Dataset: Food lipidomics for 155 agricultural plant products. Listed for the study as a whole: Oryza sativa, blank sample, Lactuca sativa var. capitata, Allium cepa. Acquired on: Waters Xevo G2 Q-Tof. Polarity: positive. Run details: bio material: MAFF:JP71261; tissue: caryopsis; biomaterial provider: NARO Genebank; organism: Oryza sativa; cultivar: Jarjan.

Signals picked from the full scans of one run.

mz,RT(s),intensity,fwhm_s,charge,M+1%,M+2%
209.1161,125,8.5e2,6,-,-,-
139.0471,125,8.4e2,5,-,-,-
141.0894,125,8.1e2,7,-,-,-
401.2885,126,1.5e3,5,-,-,-
201.1150,126,1.3e3,13,-,-,-
299.2584,126,1.2e3,6,-,-,-
275.2594,126,1.2e3,14,-,-,-
267.1547,126,1.1e3,5,-,-,-
171.1479,126,1.0e3,7,-,-,-
243.1237,126,7.9e2,8,-,-,-
155.0701,126,7.5e2,5,-,-,-
157.0905,126,7.4e2,5,-,-,-
241.1452,126,6.9e2,4,-,-,-
185.1186,127,1.1e3,21,-,-,-
272.1463,127,1.0e3,6,-,-,-
255.1610,127,8.6e2,10,-,-,-
207.1611,127,6.9e2,5,-,-,-
171.1534,127,1.1e3,20,-,-,-
181.1215,127,8.0e2,7,-,-,-
195.1402,127,7.7e2,6,-,-,-
255.2286,127,6.8e2,4,-,-,-
229.1064,127,6.3e2,4,-,-,-
325.2941,128,1.7e3,4,-,-,-
255.1979,128,6.6e2,5,-,-,-
251.1778,129,1.3e3,2,-,-,-
253.1461,129,7.6e2,8,-,-,-
253.1832,130,9.3e2,2,-,-,-
686.3303,130,8.7e2,4,-,-,-
526.4317,130,6.7e2,2,-,-,-
134.1209,131,7.2e2,3,-,-,-
195.1375,132,6.9e2,4,-,-,-
496.3342,133,1.4e3,5,-,-,-
311.2943,133,1.3e3,12,-,-,-
251.1821,133,8.4e2,4,-,-,-
171.1502,134,1.3e3,17,-,-,-
213.1129,134,1.0e3,5,-,-,-
271.1884,134,8.6e2,5,-,-,-
241.1463,134,7.4e2,4,-,-,-
185.1224,134,7.0e2,3,-,-,-
225.1502,134,6.0e2,3,-,-,-
244.1581,134,1.1e3,5,-,-,-
111.0828,134,7.5e2,32,-,-,-
251.1298,134,6.4e2,2,-,-,-
227.2047,135,8.4e2,4,-,-,-
151.0981,135,7.3e2,4,-,-,-
304.1799,135,6.7e2,5,-,-,-
109.0654,135,6.6e2,2,-,-,-
229.1438,136,1.2e3,3,-,-,-
541.3366,136,9.1e2,4,-,-,-
318.1928,136,7.8e2,3,-,-,-
197.1117,136,7.7e2,4,-,-,-
243.1207,136,7.6e2,5,-,-,-
225.1521,136,6.6e2,4,-,-,-
139.0748,136,6.6e2,4,-,-,-
520.3403,136,6.2e2,7,-,-,-
199.0994,136,5.9e2,11,-,-,-
536.3728,136,1.2e3,5,-,-,-
239.1282,136,9.8e2,4,-,-,-
127.0786,136,8.9e2,6,-,-,-
262.1687,136,7.9e2,8,-,-,-
293.1749,136,7.7e2,3,-,-,-
246.1724,136,7.4e2,4,-,-,-
496.3471,136,7.3e2,10,-,-,-
276.1409,137,1.2e3,1,-,-,-
179.0733,137,6.1e2,4,-,-,-
167.1081,137,1.5e3,8,-,-,-
285.1779,137,7.5e2,4,-,-,-
211.1017,137,6.3e2,3,-,-,-
257.1393,137,6.1e2,3,-,-,-
389.2681,137,6.0e2,11,-,-,-
185.1158,138,8.9e2,9,-,-,-
245.1367,138,6.6e2,3,-,-,-
155.1052,138,1.3e3,2,-,-,-
253.1440,138,1.1e3,12,-,-,-
256.2603,138,1.0e3,7,-,-,-
405.2545,138,7.8e2,3,-,-,-
243.1584,138,6.8e2,7,-,-,-
187.1322,138,6.7e2,6,-,-,-
179.0687,138,6.2e2,2,-,-,-
267.1201,138,6.2e2,8,-,-,-
525.3832,138,8.7e2,3,-,-,-
267.1634,138,8.3e2,4,-,-,-
253.1815,138,6.7e2,3,-,-,-
318.1907,139,8.5e2,8,-,-,-
173.0785,139,7.3e2,5,-,-,-
185.0832,139,7.0e2,6,-,-,-
280.1638,139,6.1e2,9,-,-,-
243.1233,139,8.4e2,20,-,-,-
255.2338,139,7.3e2,7,-,-,-
650.4391,139,6.9e2,5,-,-,-
113.0573,139,6.3e2,4,-,-,-
361.2934,140,1.6e3,5,-,-,-
288.1842,140,7.7e2,9,-,-,-
275.2520,140,7.1e2,7,-,-,-
269.1752,140,6.6e2,6,-,-,-
141.0957,140,6.0e2,6,-,-,-
213.1092,141,1.2e3,6,-,-,-
197.1195,141,1.0e3,11,-,-,-
274.1684,141,1.0e3,5,-,-,-
391.2941,141,7.8e2,6,-,-,-
300.2851,141,7.0e2,6,-,-,-
244.1566,142,1.2e3,5,-,-,-
239.1295,142,8.0e2,9,-,-,-
676.4515,143,1.1e3,3,-,-,-
187.1300,143,8.7e2,2,-,-,-
269.1351,143,8.3e2,7,-,-,-
109.1030,143,8.2e2,6,-,-,-
293.1741,143,7.9e2,6,-,-,-
195.1378,144,7.8e2,3,-,-,-
580.4007,144,7.8e2,4,-,-,-
223.0954,144,6.3e2,10,-,-,-
283.2628,145,1.0e3,8,-,-,-
139.0501,145,9.1e2,17,-,-,-
139.0728,145,8.2e2,4,-,-,-
151.0994,145,6.6e2,10,-,-,-
546.3516,145,1.6e3,4,-,-,-
255.1584,145,1.1e3,5,-,-,-
129.1009,145,9.6e2,7,-,-,-
251.1926,145,9.3e2,4,-,-,-
267.1167,145,7.1e2,4,-,-,-
391.2748,146,1.2e3,11,-,-,-
246.1717,146,1.0e3,7,-,-,-
241.1428,146,7.4e2,6,-,-,-
155.0698,146,6.0e2,2,-,-,-
353.3397,146,1.4e3,2,-,-,-
205.0908,146,1.2e3,9,-,-,-
296.2625,146,8.1e2,4,-,-,-
251.1263,146,7.6e2,4,-,-,-
251.1812,147,8.3e2,4,-,-,-
193.1465,147,6.5e2,4,-,-,-
482.3268,147,8.1e2,2,-,-,-
269.1718,147,7.8e2,4,-,-,-
504.3164,147,6.6e2,2,-,-,-
567.3787,147,6.4e2,3,-,-,-
199.1709,147,6.3e2,3,-,-,-
267.1464,148,1.4e3,3,-,-,-
171.1527,148,1.2e3,2,-,-,-
209.1187,148,9.8e2,20,-,-,-
141.0921,148,9.2e2,13,-,-,-
313.2751,148,6.5e2,4,-,-,-
262.1624,148,6.2e2,2,-,-,-
269.2468,148,1.4e3,13,-,-,-
129.0918,148,9.1e2,3,-,-,-
195.1406,148,8.2e2,1,-,-,-
304.1726,148,6.7e2,9,-,-,-
211.1333,148,1.7e3,21,-,-,-
213.1496,148,1.2e3,3,-,-,-
215.1284,148,7.6e2,14,-,-,-
269.1402,148,6.3e2,4,-,-,-
256.2650,148,1.0e3,1,-,-,-
271.1468,148,8.4e2,1,-,-,-
183.1370,148,6.2e2,2,-,-,-
241.1056,149,5.9e2,2,-,-,-
326.3059,149,1.7e3,3,-,-,-
185.1185,149,1.0e3,14,-,-,-
193.1433,149,7.7e2,1,-,-,-
129.1065,149,6.9e2,5,-,-,-
193.1229,149,5.9e2,7,-,-,-
391.2898,149,1.3e3,4,-,-,-
199.0988,149,8.0e2,10,-,-,-
153.0959,149,7.2e2,2,-,-,-
248.1507,149,6.9e2,2,-,-,-
318.1990,149,6.3e2,2,-,-,-
245.1384,149,6.3e2,5,-,-,-
550.3775,149,1.1e3,3,-,-,-
293.1732,149,9.2e2,2,-,-,-
269.1366,149,7.2e2,2,-,-,-
127.1126,149,5.9e2,4,-,-,-
271.2795,150,9.8e2,3,-,-,-
187.0975,150,9.7e2,8,-,-,-
223.1343,150,7.9e2,3,-,-,-
227.2031,150,7.8e2,11,-,-,-
253.1806,150,6.6e2,16,-,-,-
376.3173,150,6.1e2,3,-,-,-
255.1229,150,5.9e2,2,-,-,-
171.1499,150,1.3e3,6,-,-,-
251.1868,150,1.3e3,2,-,-,-
237.1523,150,1.0e3,5,-,-,-
271.1577,150,8.0e2,3,-,-,-
336.3256,150,1.7e3,2,1,23,-
229.1472,150,1.0e3,3,-,-,-
392.2936,150,8.3e2,2,-,-,-
101.0612,150,7.6e2,12,-,-,-
125.0605,150,7.5e2,1,-,-,-
299.2616,150,6.4e2,2,-,-,-
239.1252,151,1.2e3,2,-,-,-
288.1817,151,8.9e2,3,-,-,-
119.0906,151,8.5e2,3,-,-,-
185.0801,151,8.2e2,3,-,-,-
496.3298,151,9.1e2,2,-,-,-
199.1741,151,7.2e2,1,-,-,-
225.1138,151,9.8e2,11,-,-,-
285.1736,151,8.2e2,2,-,-,-
171.1024,151,1.2e3,15,-,-,-
225.1510,151,6.9e2,6,-,-,-
271.1535,151,6.2e2,1,-,-,-
274.1702,151,6.0e2,2,-,-,-
353.3388,152,1.6e3,6,-,-,-
195.1269,152,1.0e3,3,-,-,-
269.1770,152,9.6e2,7,-,-,-
